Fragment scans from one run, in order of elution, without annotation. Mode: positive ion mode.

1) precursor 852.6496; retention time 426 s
m/z (Th) | I
:-: | :-:
852.642 | 76
794.681 | 1
794.605 | 100
793.600 | 2
792.535 | 3
784.583 | 2
781.630 | 1
765.636 | 2
765.601 | 11
764.610 | 2
763.603 | 1
753.554 | 1
184.074 | 18

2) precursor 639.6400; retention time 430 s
m/z (Th) | I
:-: | :-:
639.637 | 100
622.435 | 1
622.406 | 3
622.317 | 5
566.369 | 1
552.540 | 10
552.510 | 1
534.524 | 25
516.513 | 1
516.489 | 1
510.279 | 1
457.441 | 1
264.271 | 6
88.113 | 40

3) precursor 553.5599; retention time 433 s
m/z (Th) | I
:-: | :-:
535.528 | 100
517.516 | 9
505.514 | 3
283.283 | 5
282.279 | 5
270.276 | 1
265.272 | 40
264.269 | 37
253.272 | 3
252.270 | 3

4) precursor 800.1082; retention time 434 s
m/z (Th) | I
:-: | :-:
791.656 | 7
789.632 | 58
789.600 | 12
788.623 | 40
788.605 | 41
752.546 | 4
752.522 | 11
751.514 | 11
659.003 | 4
628.549 | 6
506.360 | 5
504.326 | 6
185.081 | 20
184.073 | 100

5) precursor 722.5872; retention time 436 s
m/z (Th) | I
:-: | :-:
581.541 | 100
580.534 | 14
579.530 | 11

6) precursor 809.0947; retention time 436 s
m/z (Th) | I
:-: | :-:
809.101 | 33
750.578 | 18
750.551 | 11
749.581 | 45
749.552 | 100
748.551 | 25
650.565 | 10
626.591 | 12
626.570 | 19
625.568 | 90
624.576 | 16
580.539 | 20
579.521 | 10
184.073 | 30

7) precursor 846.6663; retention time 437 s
m/z (Th) | I
:-: | :-:
788.615 | 100
787.568 | 2
184.074 | 21

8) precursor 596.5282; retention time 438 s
m/z (Th) | I
:-: | :-:
596.530 | 100
579.502 | 68
561.485 | 73
547.471 | 74
529.455 | 15
519.479 | 93
463.417 | 20
445.420 | 6
337.275 | 12
325.274 | 9
311.261 | 10
299.257 | 20
277.181 | 10
249.188 | 5

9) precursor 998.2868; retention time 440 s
m/z (Th) | I
:-: | :-:
998.288 | 100
963.274 | 4
963.244 | 2
947.234 | 2
519.150 | 3
503.107 | 6
445.115 | 15
429.084 | 9
371.105 | 18
355.069 | 21
341.015 | 6
281.053 | 6
267.001 | 2
223.059 | 2

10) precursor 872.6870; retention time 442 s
m/z (Th) | I
:-: | :-:
855.589 | 4
814.633 | 100
813.552 | 4
812.049 | 2
799.547 | 2
789.621 | 2
785.658 | 7
785.624 | 3
785.510 | 2
439.270 | 5
220.174 | 3
219.176 | 4
184.073 | 38

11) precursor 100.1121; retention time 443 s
m/z (Th) | I
:-: | :-:
100.115 | 93
83.087 | 76
59.058 | 3
58.069 | 9
55.058 | 100
53.042 | 4

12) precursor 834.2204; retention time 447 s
m/z (Th) | I
:-: | :-:
834.217 | 100
775.587 | 12
664.583 | 3
651.579 | 13
445.120 | 11
429.087 | 9
371.103 | 32
355.070 | 31
341.015 | 6
297.077 | 5
281.050 | 9
266.998 | 6
223.063 | 4
184.072 | 3

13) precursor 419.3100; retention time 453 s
m/z (Th) | I
:-: | :-:
419.314 | 100
410.329 | 2
410.308 | 11
362.423 | 2
298.957 | 2
293.177 | 5
275.155 | 3
262.257 | 14
211.078 | 2
162.948 | 8
149.024 | 24
127.149 | 2
85.103 | 3
71.088 | 4

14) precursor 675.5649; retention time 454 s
m/z (Th) | I
:-: | :-:
675.562 | 100
619.377 | 5
615.457 | 2
582.201 | 2
419.242 | 1
357.981 | 1
184.083 | 2
59.062 | 14

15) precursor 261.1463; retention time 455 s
m/z (Th) | I
:-: | :-:
201.024 | 7
200.067 | 15
160.039 | 7
160.000 | 10
159.035 | 33
159.000 | 13
141.037 | 9
141.006 | 9
140.999 | 3
140.003 | 11
99.981 | 8
98.975 | 100
82.998 | 5
54.989 | 6

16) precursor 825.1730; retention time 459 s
m/z (Th) | I
:-: | :-:
825.165 | 71
819.657 | 6
814.689 | 69
813.683 | 82
809.647 | 6
777.589 | 21
776.597 | 28
766.549 | 11
653.597 | 9
652.605 | 19
630.623 | 6
626.576 | 5
185.075 | 7
184.073 | 100

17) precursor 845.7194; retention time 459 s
m/z (Th) | I
:-: | :-:
845.715 | 20
828.697 | 2
787.668 | 100
769.658 | 1
666.640 | 3
648.619 | 1
184.073 | 20

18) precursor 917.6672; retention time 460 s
m/z (Th) | I
:-: | :-:
917.673 | 100
887.633 | 3
835.727 | 3
835.667 | 85
816.683 | 2
816.636 | 4
776.602 | 17
652.606 | 9
184.076 | 1

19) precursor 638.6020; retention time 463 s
m/z (Th) | I
:-: | :-:
621.535 | 30
620.596 | 2
603.527 | 100
602.529 | 2
601.510 | 2
341.297 | 18
340.293 | 29
339.286 | 33
338.277 | 25
337.274 | 10
265.247 | 1
264.241 | 2
263.238 | 2

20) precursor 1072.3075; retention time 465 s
m/z (Th) | I
:-: | :-:
1072.304 | 100
1037.286 | 2
1037.247 | 8
836.671 | 2
664.457 | 2
577.121 | 3
503.089 | 2
445.123 | 7
429.087 | 10
371.101 | 14
355.069 | 13
341.037 | 2
341.014 | 5
281.053 | 4

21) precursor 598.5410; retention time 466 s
m/z (Th) | I
:-: | :-:
598.539 | 13
581.542 | 3
581.509 | 6
563.499 | 100
339.289 | 10
327.293 | 3
325.273 | 10
313.279 | 8
313.262 | 2
299.257 | 13

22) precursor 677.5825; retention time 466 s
m/z (Th) | I
:-: | :-:
677.580 | 100
600.503 | 3
579.529 | 6
380.290 | 7
59.064 | 20

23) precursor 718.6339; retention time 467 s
m/z (Th) | I
:-: | :-:
718.629 | 100
658.486 | 6
658.469 | 3
658.442 | 2
657.479 | 2
611.226 | 1
322.203 | 4
321.218 | 3
320.203 | 4
319.209 | 1
319.199 | 3
184.081 | 2
184.068 | 1
100.113 | 24

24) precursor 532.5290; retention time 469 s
m/z (Th) | I
:-: | :-:
532.527 | 43
515.414 | 100
515.350 | 15
403.231 | 4
329.212 | 54
277.213 | 3
161.021 | 3
151.096 | 29
143.015 | 25
133.083 | 3
115.022 | 3
89.060 | 5
89.004 | 3
55.021 | 3

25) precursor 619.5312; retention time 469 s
m/z (Th) | I
:-: | :-:
619.527 | 100
601.569 | 6
601.519 | 71
545.499 | 5
545.474 | 3
527.480 | 10
521.423 | 3
363.287 | 2
339.294 | 4
337.283 | 3
335.252 | 2
313.280 | 3
261.229 | 5
217.198 | 2

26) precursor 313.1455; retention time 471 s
m/z (Th) | I
:-: | :-:
313.147 | 34
269.037 | 2
239.074 | 2
205.086 | 16
149.022 | 100
121.027 | 4
91.056 | 68
88.110 | 1
65.043 | 2

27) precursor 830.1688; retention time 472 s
m/z (Th) | I
:-: | :-:
824.719 | 7
824.678 | 27
824.644 | 9
823.666 | 100
778.619 | 6
777.572 | 20
776.594 | 21
764.586 | 21
667.638 | 16
641.610 | 11
640.612 | 19
186.080 | 13
185.077 | 24
184.072 | 77

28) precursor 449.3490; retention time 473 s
m/z (Th) | I
:-: | :-:
449.343 | 100
420.821 | 6
420.324 | 29
419.804 | 9
411.339 | 3
222.027 | 4
162.944 | 7
59.063 | 69

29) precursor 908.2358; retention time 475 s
m/z (Th) | I
:-: | :-:
908.226 | 100
850.653 | 1
848.613 | 1
823.663 | 5
519.146 | 2
503.108 | 1
445.117 | 8
429.088 | 7
371.101 | 11
355.068 | 12
341.016 | 4
281.051 | 3
266.999 | 2
223.063 | 1

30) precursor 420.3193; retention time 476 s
m/z (Th) | I
:-: | :-:
420.324 | 100
411.341 | 2
411.320 | 5
411.307 | 20
403.302 | 4
325.044 | 5
297.017 | 3
276.142 | 3
264.263 | 8
222.025 | 5
184.070 | 4
162.947 | 10
149.027 | 5
118.921 | 3

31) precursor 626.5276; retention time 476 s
m/z (Th) | I
:-: | :-:
608.598 | 15
591.531 | 100
549.474 | 28
521.472 | 33
521.447 | 10
493.428 | 28
465.407 | 17
439.373 | 14
437.371 | 17
409.329 | 25
381.299 | 43
339.280 | 11
328.289 | 11
327.252 | 67

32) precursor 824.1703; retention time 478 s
m/z (Th) | I
:-: | :-:
824.171 | 16
822.020 | 6
765.593 | 100
764.597 | 69
683.603 | 3
641.603 | 36
640.604 | 52

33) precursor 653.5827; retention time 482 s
m/z (Th) | I
:-: | :-:
653.579 | 100
618.563 | 3
576.510 | 2
520.503 | 1
492.415 | 2
491.406 | 2
464.377 | 2
383.336 | 1
379.273 | 2
356.326 | 1
356.285 | 4
355.277 | 3
338.282 | 2
59.063 | 19

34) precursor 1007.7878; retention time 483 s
m/z (Th) | I
:-: | :-:
1007.789 | 61
947.644 | 2
925.658 | 1
617.511 | 100
616.564 | 2
413.267 | 59

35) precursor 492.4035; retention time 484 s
m/z (Th) | I
:-: | :-:
492.400 | 34
475.299 | 22
419.256 | 2
419.232 | 11
391.291 | 8
363.173 | 19
307.108 | 6
251.047 | 3
149.036 | 2
149.022 | 6
102.128 | 100
101.114 | 2
100.110 | 2
60.083 | 3

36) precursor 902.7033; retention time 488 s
m/z (Th) | I
:-: | :-:
902.697 | 100
844.670 | 1
815.698 | 14
613.494 | 1
184.073 | 11

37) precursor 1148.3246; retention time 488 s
m/z (Th) | I
:-: | :-:
1148.313 | 41
1113.299 | 8
838.677 | 66
838.199 | 10
837.734 | 4
837.677 | 100
778.619 | 22
654.622 | 8
446.132 | 4
429.093 | 7
429.074 | 6
372.104 | 6
371.089 | 5
355.068 | 6

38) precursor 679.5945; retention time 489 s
m/z (Th) | I
:-: | :-:
662.544 | 82
644.510 | 54
602.569 | 21
602.543 | 31
602.520 | 73
490.397 | 85
382.306 | 100
381.292 | 90
380.300 | 12
380.289 | 100
379.290 | 8
59.066 | 27
59.060 | 60

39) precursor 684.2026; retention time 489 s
m/z (Th) | I
:-: | :-:
684.202 | 100
682.025 | 1
489.055 | 1
429.088 | 29
400.986 | 2
355.069 | 14
341.017 | 20
324.984 | 1
295.103 | 2
281.051 | 3
266.998 | 2
221.084 | 6
207.032 | 3
147.065 | 2

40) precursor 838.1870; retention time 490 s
m/z (Th) | I
:-: | :-:
838.187 | 15
836.024 | 3
779.612 | 100
778.603 | 87
655.614 | 49
654.613 | 58

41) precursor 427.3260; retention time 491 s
m/z (Th) | I
:-: | :-:
427.331 | 100
418.322 | 18
308.212 | 4
264.269 | 10
222.018 | 7
185.121 | 3
184.082 | 2
184.069 | 2
162.947 | 18
118.930 | 2
104.107 | 1

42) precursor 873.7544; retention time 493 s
m/z (Th) | I
:-: | :-:
867.679 | 4
856.715 | 11
815.708 | 100
813.604 | 19
812.617 | 4
811.633 | 6
786.649 | 4
786.593 | 46
774.667 | 4
774.634 | 4
690.586 | 8
630.625 | 3
606.481 | 4
184.072 | 31

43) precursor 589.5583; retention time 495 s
m/z (Th) | I
:-: | :-:
587.661 | 2
587.573 | 4
369.357 | 2
314.233 | 2
221.114 | 12
59.063 | 100

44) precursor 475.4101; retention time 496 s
m/z (Th) | I
:-: | :-:
440.414 | 15
419.395 | 14
419.370 | 19
419.354 | 76
419.237 | 10
419.211 | 10
363.173 | 18
295.200 | 8
205.129 | 13
167.074 | 57
163.117 | 12
149.058 | 100
107.048 | 79
71.085 | 10

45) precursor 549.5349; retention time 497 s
m/z (Th) | I
:-: | :-:
532.483 | 19
476.419 | 100
475.414 | 15
420.354 | 81
419.351 | 24
219.173 | 2
205.121 | 3
168.074 | 6
167.070 | 17
163.114 | 4
150.063 | 12
149.059 | 38
108.054 | 4
107.050 | 16

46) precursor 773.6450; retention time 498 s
m/z (Th) | I
:-: | :-:
773.652 | 100
755.664 | 2
755.635 | 5
712.593 | 2
632.634 | 68
632.557 | 1
614.624 | 22
392.394 | 5
308.293 | 1
264.271 | 4
184.076 | 2

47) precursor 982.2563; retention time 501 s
m/z (Th) | I
:-: | :-:
982.253 | 100
979.135 | 1
965.785 | 1
519.140 | 3
503.109 | 1
445.120 | 10
429.090 | 9
371.102 | 16
355.072 | 15
341.016 | 6
297.084 | 1
281.053 | 5
266.997 | 2
223.066 | 2

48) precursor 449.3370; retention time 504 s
m/z (Th) | I
:-: | :-:
449.340 | 100
350.345 | 3
59.063 | 59

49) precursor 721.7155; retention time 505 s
m/z (Th) | I
:-: | :-:
721.720 | 100
622.642 | 12
622.609 | 20
616.607 | 8
604.598 | 70
586.580 | 8
580.547 | 13
580.511 | 8
405.312 | 6
370.364 | 6
369.343 | 16
353.231 | 6
264.269 | 26
88.114 | 15

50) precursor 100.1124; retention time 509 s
m/z (Th) | I
:-: | :-:
100.115 | 83
83.087 | 83
59.049 | 1
58.069 | 6
57.890 | 2
55.058 | 100
53.043 | 6

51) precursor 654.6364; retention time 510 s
m/z (Th) | I
:-: | :-:
654.634 | 100
636.631 | 16
636.602 | 2
619.566 | 2
618.604 | 1
577.518 | 3
549.485 | 7
437.364 | 2
409.330 | 4
383.314 | 5
381.300 | 6
355.280 | 6
300.292 | 1
282.279 | 3

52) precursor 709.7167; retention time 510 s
m/z (Th) | I
:-: | :-:
709.712 | 100
636.434 | 1
622.636 | 1
622.619 | 1
622.592 | 4
610.611 | 1
604.607 | 13
586.592 | 1
264.271 | 1
236.234 | 1
88.113 | 27

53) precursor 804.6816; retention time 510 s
m/z (Th) | I
:-: | :-:
804.676 | 100
769.621 | 1
744.644 | 2
744.516 | 5
744.475 | 2
703.516 | 1
670.587 | 1
505.382 | 3
414.269 | 17
413.264 | 18
369.369 | 1
369.347 | 9
184.072 | 10
100.111 | 1

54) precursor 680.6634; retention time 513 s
m/z (Th) | I
:-: | :-:
663.558 | 12
663.453 | 32
607.395 | 11
603.527 | 11
575.500 | 87
551.325 | 8
547.477 | 15
435.347 | 20
409.328 | 8
407.314 | 90
383.315 | 100
381.300 | 19
379.285 | 8
369.350 | 11

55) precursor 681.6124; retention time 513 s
m/z (Th) | I
:-: | :-:
664.457 | 57
608.388 | 18
604.536 | 24
576.509 | 100
548.473 | 26
496.260 | 15
436.353 | 16
408.319 | 65
407.317 | 59
384.322 | 84
383.317 | 58
382.299 | 27
370.352 | 18
369.350 | 15

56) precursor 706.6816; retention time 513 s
m/z (Th) | I
:-: | :-:
706.680 | 100
704.330 | 6
688.670 | 5
671.564 | 4
630.611 | 5
573.489 | 9
519.458 | 6
519.433 | 4
517.425 | 7
489.399 | 11
409.335 | 18
370.356 | 5
336.223 | 4
59.064 | 8

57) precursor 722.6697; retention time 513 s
m/z (Th) | I
:-: | :-:
722.666 | 5
687.570 | 13
669.554 | 3
605.602 | 4
369.352 | 100
319.228 | 8
301.214 | 4
287.276 | 2
259.241 | 2
175.149 | 2
161.131 | 4
147.116 | 3
135.118 | 2
100.113 | 2

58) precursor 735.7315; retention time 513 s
m/z (Th) | I
:-: | :-:
735.737 | 100
718.556 | 4
718.522 | 1
717.686 | 2
648.625 | 8
630.657 | 2
630.614 | 21
630.571 | 1
339.300 | 1
339.285 | 2
282.277 | 1
262.254 | 4
184.078 | 1
88.113 | 33

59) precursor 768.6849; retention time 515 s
m/z (Th) | I
:-: | :-:
768.682 | 100
766.248 | 1
750.557 | 2
686.592 | 1
670.600 | 1
627.555 | 1
389.302 | 1
361.278 | 1
310.323 | 1
310.305 | 2
282.280 | 2
184.073 | 1
88.113 | 21

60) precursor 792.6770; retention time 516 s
m/z (Th) | I
:-: | :-:
792.669 | 100
658.599 | 2
641.536 | 4
603.538 | 6
603.513 | 2
577.514 | 3
519.405 | 5
495.415 | 5
495.383 | 2
493.386 | 10
491.373 | 5
385.272 | 5
310.310 | 6
88.114 | 8

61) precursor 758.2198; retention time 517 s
m/z (Th) | I
:-: | :-:
758.219 | 100
755.797 | 1
503.107 | 17
429.088 | 12
415.037 | 8
355.070 | 7
341.017 | 10
326.965 | 2
295.103 | 1
281.050 | 22
266.999 | 1
221.082 | 5
207.030 | 2
147.065 | 3

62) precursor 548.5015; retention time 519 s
m/z (Th) | I
:-: | :-:
548.506 | 85
531.478 | 15
513.354 | 6
489.244 | 6
475.436 | 14
475.410 | 61
419.353 | 100
401.218 | 4
219.168 | 4
201.114 | 4
167.065 | 12
163.114 | 5
149.059 | 35
107.049 | 24

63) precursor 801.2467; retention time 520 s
m/z (Th) | I
:-: | :-:
801.244 | 100
741.337 | 3
660.674 | 5
658.603 | 1
577.510 | 1
219.175 | 3
184.073 | 9
59.063 | 7

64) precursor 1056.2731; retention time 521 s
m/z (Th) | I
:-: | :-:
1056.272 | 100
593.158 | 1
519.147 | 2
519.126 | 1
503.111 | 1
445.120 | 10
429.088 | 6
371.102 | 12
355.072 | 12
341.014 | 4
297.081 | 1
281.049 | 3
266.997 | 1
223.063 | 1

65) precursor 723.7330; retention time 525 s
m/z (Th) | I
:-: | :-:
723.733 | 100
706.585 | 3
688.578 | 7
670.558 | 3
636.632 | 10
624.623 | 6
618.615 | 18
370.357 | 74
369.351 | 57
301.221 | 3
243.211 | 3
147.117 | 4
135.118 | 3
88.113 | 28

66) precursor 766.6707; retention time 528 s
m/z (Th) | I
:-: | :-:
766.670 | 100
764.242 | 1
749.625 | 1
749.520 | 1
731.593 | 1
684.622 | 1
625.512 | 1
577.530 | 1
577.497 | 1
184.070 | 1
171.125 | 1
102.127 | 2
88.113 | 14

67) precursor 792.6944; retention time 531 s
m/z (Th) | I
:-: | :-:
775.532 | 12
385.288 | 21
310.310 | 35
184.076 | 20
155.122 | 10
89.118 | 2
88.113 | 100

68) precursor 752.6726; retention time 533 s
m/z (Th) | I
:-: | :-:
752.668 | 100
717.588 | 5
651.642 | 5
635.655 | 5
634.642 | 2
633.637 | 11
632.621 | 3
577.525 | 2
549.488 | 11
413.371 | 2
264.267 | 4
103.130 | 2
102.129 | 16
88.113 | 23

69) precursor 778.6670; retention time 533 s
m/z (Th) | I
:-: | :-:
778.671 | 100
761.626 | 3
743.618 | 42
725.608 | 3
713.569 | 3
672.620 | 2
575.507 | 2
547.472 | 7
473.331 | 13
461.294 | 4
221.047 | 7
193.015 | 2
100.113 | 2
88.113 | 7

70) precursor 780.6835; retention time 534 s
m/z (Th) | I
:-: | :-:
780.680 | 100
762.613 | 6
745.624 | 33
727.576 | 6
721.476 | 3
703.603 | 4
597.489 | 3
521.458 | 3
475.323 | 5
474.341 | 3
223.042 | 5
222.047 | 3
102.129 | 6
88.114 | 4

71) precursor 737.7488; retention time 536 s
m/z (Th) | I
:-: | :-:
737.748 | 100
735.421 | 1
735.349 | 1
702.582 | 1
650.641 | 9
632.635 | 22
614.623 | 2
282.281 | 1
264.269 | 4
88.114 | 31

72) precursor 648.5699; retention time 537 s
m/z (Th) | I
:-: | :-:
648.566 | 100
613.582 | 5
546.447 | 9
545.462 | 5
545.434 | 4
529.462 | 71
473.392 | 18
280.270 | 8
259.165 | 7
221.116 | 11
217.155 | 6
203.107 | 24
165.056 | 7
161.096 | 21

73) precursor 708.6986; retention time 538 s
m/z (Th) | I
:-: | :-:
708.693 | 100
632.627 | 3
603.532 | 19
575.502 | 81
547.474 | 13
521.455 | 6
519.438 | 7
491.404 | 8
463.379 | 16
437.363 | 11
435.346 | 74
411.345 | 85
409.330 | 39
59.063 | 13

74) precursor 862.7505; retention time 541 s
m/z (Th) | I
:-: | :-:
862.742 | 59
827.711 | 100
809.700 | 10
599.502 | 10
589.492 | 2
575.510 | 3
573.487 | 9
571.469 | 13
565.480 | 2
549.485 | 24
547.471 | 2
545.456 | 8
261.221 | 6
243.210 | 2

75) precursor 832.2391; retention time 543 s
m/z (Th) | I
:-: | :-:
832.240 | 100
815.212 | 1
577.126 | 2
503.107 | 5
429.088 | 5
415.036 | 4
400.985 | 1
355.070 | 28
341.017 | 4
281.051 | 10
266.999 | 2
221.084 | 5
207.032 | 1
147.065 | 1

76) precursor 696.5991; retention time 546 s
m/z (Th) | I
:-: | :-:
696.596 | 88
679.561 | 6
678.673 | 8
661.596 | 3
581.535 | 6
495.441 | 2
439.376 | 4
397.324 | 3
369.351 | 100
368.196 | 3
311.224 | 13
293.213 | 8
275.200 | 3
189.165 | 3

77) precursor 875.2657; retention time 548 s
m/z (Th) | I
:-: | :-:
875.266 | 100
788.629 | 3
615.507 | 4
238.037 | 4
59.063 | 6

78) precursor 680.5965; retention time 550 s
m/z (Th) | I
:-: | :-:
663.455 | 43
662.665 | 20
645.599 | 10
645.560 | 57
607.384 | 11
551.306 | 8
495.267 | 14
439.184 | 5
369.352 | 100
367.348 | 7
367.328 | 5
243.214 | 6
161.130 | 4
135.120 | 4

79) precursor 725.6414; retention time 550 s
m/z (Th) | I
:-: | :-:
725.634 | 100
707.537 | 5
666.682 | 1
666.476 | 10
621.783 | 2
542.492 | 2
427.371 | 1
425.411 | 2
398.380 | 4
369.357 | 1
357.207 | 1
335.133 | 1
59.063 | 12

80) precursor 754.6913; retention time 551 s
m/z (Th) | I
:-: | :-:
754.687 | 100
737.659 | 1
719.605 | 3
577.516 | 3
551.537 | 2
551.500 | 11
523.471 | 9
495.452 | 3
481.391 | 1
455.350 | 1
407.339 | 1
385.232 | 1
369.353 | 1
88.113 | 26

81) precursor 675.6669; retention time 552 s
m/z (Th) | I
:-: | :-:
675.667 | 26
658.640 | 4
640.628 | 100
360.352 | 78

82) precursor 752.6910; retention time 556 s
m/z (Th) | I
:-: | :-:
752.693 | 100
519.428 | 3
439.378 | 1
423.265 | 1
361.275 | 2
100.113 | 1
88.114 | 26
59.063 | 1

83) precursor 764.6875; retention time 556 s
m/z (Th) | I
:-: | :-:
764.680 | 100
729.596 | 2
704.611 | 4
702.613 | 2
702.591 | 6
682.685 | 2
682.628 | 31
681.673 | 2
681.617 | 6
680.607 | 2
575.501 | 3
466.403 | 2
369.352 | 4
100.113 | 9

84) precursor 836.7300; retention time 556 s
m/z (Th) | I
:-: | :-:
836.725 | 100
819.707 | 6
591.512 | 5
591.488 | 9
577.509 | 3
565.484 | 6
563.467 | 19
549.492 | 12
537.446 | 9
523.473 | 10
521.456 | 4
517.431 | 4
515.414 | 3
491.409 | 4

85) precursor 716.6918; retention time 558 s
m/z (Th) | I
:-: | :-:
716.687 | 100
711.584 | 1
578.546 | 1
499.428 | 1
282.279 | 2
165.091 | 1
88.112 | 2
59.062 | 17

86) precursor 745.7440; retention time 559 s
m/z (Th) | I
:-: | :-:
745.742 | 100
743.408 | 1
687.592 | 2
687.565 | 15
685.636 | 3
680.622 | 1
604.548 | 2
184.075 | 2
88.113 | 70
88.075 | 2

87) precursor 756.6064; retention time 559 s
m/z (Th) | I
:-: | :-:
756.603 | 100
696.650 | 1
696.583 | 37
687.572 | 2
636.533 | 1
458.305 | 1
416.317 | 1
397.292 | 3
360.353 | 1
337.242 | 24
100.111 | 1

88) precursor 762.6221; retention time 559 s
m/z (Th) | I
:-: | :-:
745.632 | 16
702.609 | 3
680.620 | 62
601.518 | 45
575.499 | 5
573.489 | 47
547.472 | 10
545.455 | 39
519.440 | 29
517.427 | 7
491.410 | 46
465.394 | 100
463.378 | 41
263.239 | 5

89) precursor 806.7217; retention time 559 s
m/z (Th) | I
:-: | :-:
806.712 | 100
789.666 | 4
746.606 | 2
702.596 | 9
603.537 | 5
577.513 | 9
575.503 | 32
549.489 | 7
547.486 | 2
547.464 | 2
495.438 | 9
343.258 | 2
184.070 | 3
88.113 | 20

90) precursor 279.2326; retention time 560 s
m/z (Th) | I
:-: | :-:
279.234 | 8
219.091 | 15
219.054 | 16
219.015 | 2
205.088 | 2
201.046 | 12
173.052 | 2
159.032 | 70
158.995 | 18
149.023 | 30
121.029 | 2
98.976 | 100
81.071 | 2
54.988 | 3

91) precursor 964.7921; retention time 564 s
m/z (Th) | I
:-: | :-:
964.782 | 100
947.781 | 4
929.758 | 41
911.740 | 1
649.526 | 3
647.496 | 6
645.483 | 1
627.535 | 5
625.524 | 1
603.533 | 38
601.518 | 10
311.232 | 1
309.221 | 2
291.212 | 1

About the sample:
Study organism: Homo sapiens
Study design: Obese subfertile women underwent a very low energy diet with liquid meal replacement or standard dietary counseling and education. Plasma was profiled before and after the intervention to assess metabolic effects of weight reduction.
Data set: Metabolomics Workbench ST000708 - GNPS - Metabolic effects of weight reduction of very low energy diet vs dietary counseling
